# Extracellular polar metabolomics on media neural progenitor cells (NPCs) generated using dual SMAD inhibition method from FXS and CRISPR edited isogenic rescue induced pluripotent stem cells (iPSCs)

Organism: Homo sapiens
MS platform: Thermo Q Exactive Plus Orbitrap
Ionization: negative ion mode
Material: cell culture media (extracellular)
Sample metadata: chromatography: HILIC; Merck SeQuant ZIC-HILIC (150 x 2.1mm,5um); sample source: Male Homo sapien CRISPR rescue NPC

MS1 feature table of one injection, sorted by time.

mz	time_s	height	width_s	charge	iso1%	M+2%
173.093	778	6.5e4	20	-	-	-
122.060	778	6.0e4	6	-	-	-
174.101	780	3.4e5	20	-	-	-
195.086	780	3.3e5	33	-	-	-
347.070	780	1.5e5	20	1	10	-
126.019	780	7.8e4	91	-	-	-
384.192	780	6.7e4	30	-	-	-
97.003	780	6.5e4	9	-	-	-
79.029	780	6.2e4	9	-	-	-
94.040	780	6.0e4	9	-	-	-
559.275	780	5.9e4	17	-	-	-
133.050	781	5.6e5	23	-	-	-
154.061	781	2.1e5	40	-	-	-
135.030	781	2.0e5	17	-	-	-
183.067	781	1.6e5	9	-	-	-
147.030	781	1.4e5	9	-	-	-
175.107	781	8.5e4	17	-	-	-
137.046	781	7.9e4	10	-	-	-
218.068	781	7.6e4	20	-	-	-
190.062	781	6.9e4	22	-	-	-
219.088	781	6.8e4	7	-	-	-
565.293	781	6.6e4	22	1	24	-
137.071	781	6.0e4	10	-	-	-
543.296	782	1.6e5	16	1	31	17
695.440	782	1.2e5	16	1	28	6
343.064	782	6.3e4	63	-	-	-
521.328	783	4.2e5	14	1	21	4
156.077	784	6.0e5	19	1	7	-
347.216	784	2.9e5	17	1	18	-
173.111	784	1.4e5	20	-	-	-
178.072	784	9.5e4	97	-	-	-
213.084	785	1.4e5	29	-	-	-
485.027	785	1.2e5	21	-	-	-
193.090	785	1.0e5	63	-	-	-
173.110	785	1.0e5	24	-	-	-
104.034	785	8.0e4	74	-	-	-
170.081	785	7.0e4	69	-	-	-
173.097	787	1.1e5	9	-	-	-
229.062	787	9.9e4	31	-	-	-
132.029	788	1.1e5	36	-	-	-
134.041	788	6.5e4	6	-	-	-
172.950	790	1.3e5	22	-	-	-
137.071	790	6.3e4	33	-	-	-
199.073	791	7.9e4	9	-	-	-
149.054	791	6.7e4	7	-	-	-
117.045	791	5.9e4	12	-	-	-
172.965	793	1.2e5	30	-	-	-
188.093	793	5.9e4	6	-	-	-
191.019	794	6.9e4	98	-	-	-
141.029	794	6.0e4	6	-	-	-
272.883	795	1.5e5	61	-	-	-
134.017	795	6.5e4	19	-	-	-
366.053	795	5.9e4	88	-	-	-
234.929	795	5.9e4	88	-	-	-
172.950	797	1.4e5	20	-	-	-
94.976	798	1.4e5	10	-	-	-
110.071	798	1.1e5	40	-	-	-
192.911	798	8.4e4	26	-	-	-
133.050	800	5.1e5	32	-	-	-
136.039	800	8.7e4	236	-	-	-
175.953	800	6.7e4	45	-	-	-
168.066	800	5.9e4	29	-	-	-
212.057	800	5.9e4	14	-	-	-
172.950	801	1.3e5	22	-	-	-
117.927	803	1.4e5	38	-	-	-
195.905	804	1.8e5	81	-	-	-
95.012	804	1.1e5	35	-	-	-
371.869	804	6.2e4	104	-	-	-
135.030	806	2.1e5	25	-	-	-
172.051	806	9.8e4	17	-	-	-
79.029	806	9.1e4	13	-	-	-
137.046	806	8.5e4	27	-	-	-
215.093	806	6.8e4	7	-	-	-
176.082	806	6.5e4	13	-	-	-
155.036	806	6.4e4	10	-	-	-
231.089	806	6.0e4	4	-	-	-
93.045	806	6.0e4	27	-	-	-
118.021	807	8.9e4	88	-	-	-
122.060	807	6.0e4	25	-	-	-
294.889	808	1.7e5	106	-	-	-
167.057	808	6.2e4	17	-	-	-
74.992	810	4.2e5	95	-	-	-
219.088	810	5.8e4	16	-	-	-
114.932	811	8.2e4	9	-	-	-
179.034	814	7.2e4	81	-	-	-
133.051	816	6.7e5	19	-	-	-
100.003	816	7.9e4	38	-	-	-
218.068	816	7.8e4	39	-	-	-
158.126	816	7.6e4	94	-	-	-
94.039	816	7.5e4	17	-	-	-
84.019	816	7.2e4	25	-	-	-
150.055	816	7.0e4	50	-	-	-
149.054	816	6.6e4	10	-	-	-
187.073	816	6.1e4	7	-	-	-
311.902	819	1.6e5	107	-	-	-
110.975	820	8.5e4	163	-	-	-
133.050	821	5.3e5	12	1	7	-
158.054	821	6.8e4	7	-	-	-
192.911	821	6.0e4	10	-	-	-
238.987	824	6.5e4	12	-	-	-
